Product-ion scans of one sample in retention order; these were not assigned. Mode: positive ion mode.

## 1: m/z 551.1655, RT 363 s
strong (>30%): 177.055
medium (5-30%): 178.062 195.101 213.114 321.099 339.102
weak (<5%): 145.037 179.056 340.115 357.148

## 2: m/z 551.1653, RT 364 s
strong (>30%): 177.054
medium (5-30%): 178.060 195.079 195.100 321.096 339.102
weak (<5%): 179.051 179.082 303.044 339.232

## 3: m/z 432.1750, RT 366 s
strong (>30%): 105.034 249.074 267.087
medium (5-30%): 85.029 101.059 113.060 123.045 131.071 145.049 149.080

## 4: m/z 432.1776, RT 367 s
strong (>30%): 105.035 113.058 123.044 131.071 249.075 267.087
medium (5-30%): 85.031 106.037 127.042 149.082

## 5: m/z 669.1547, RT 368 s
strong (>30%): 331.082
medium (5-30%): 129.053 145.045 332.092 507.140 508.083 669.148

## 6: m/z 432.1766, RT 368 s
strong (>30%): 105.034 267.086
medium (5-30%): 85.027 101.060 113.062 123.045 127.040 131.073 149.080 249.077

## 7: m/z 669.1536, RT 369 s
strong (>30%): 331.082
medium (5-30%): 309.117 332.085 333.085 507.107 508.109
weak (<5%): 508.188

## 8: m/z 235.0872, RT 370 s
strong (>30%): 160.052 175.074 187.074
medium (5-30%): 115.056 117.071 143.050 144.053 161.057 172.057 176.079

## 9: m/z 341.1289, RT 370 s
strong (>30%): 137.060 270.084 291.103
medium (5-30%): 138.062 177.053 187.076 211.076 231.081 239.071 263.104

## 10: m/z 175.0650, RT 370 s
strong (>30%): 89.039 115.055 117.033 160.051
medium (5-30%): 78.045 91.055 116.061 131.051 132.057 144.057

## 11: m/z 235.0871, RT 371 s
strong (>30%): 160.052 175.075 187.075
medium (5-30%): 115.054 117.071 143.048 144.056 172.055 176.077 188.078

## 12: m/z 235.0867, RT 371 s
strong (>30%): 160.052 175.075 187.075
medium (5-30%): 115.054 129.070 143.048 144.057 172.051 176.079 188.080

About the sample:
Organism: Eremophila maculata
MS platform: micrOTOF-Q II
Phylogenetic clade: h
Setting: eremean
Material: leaf extract
Title: Plant tribe Myoporeae: 291 species and subspecies
Tags: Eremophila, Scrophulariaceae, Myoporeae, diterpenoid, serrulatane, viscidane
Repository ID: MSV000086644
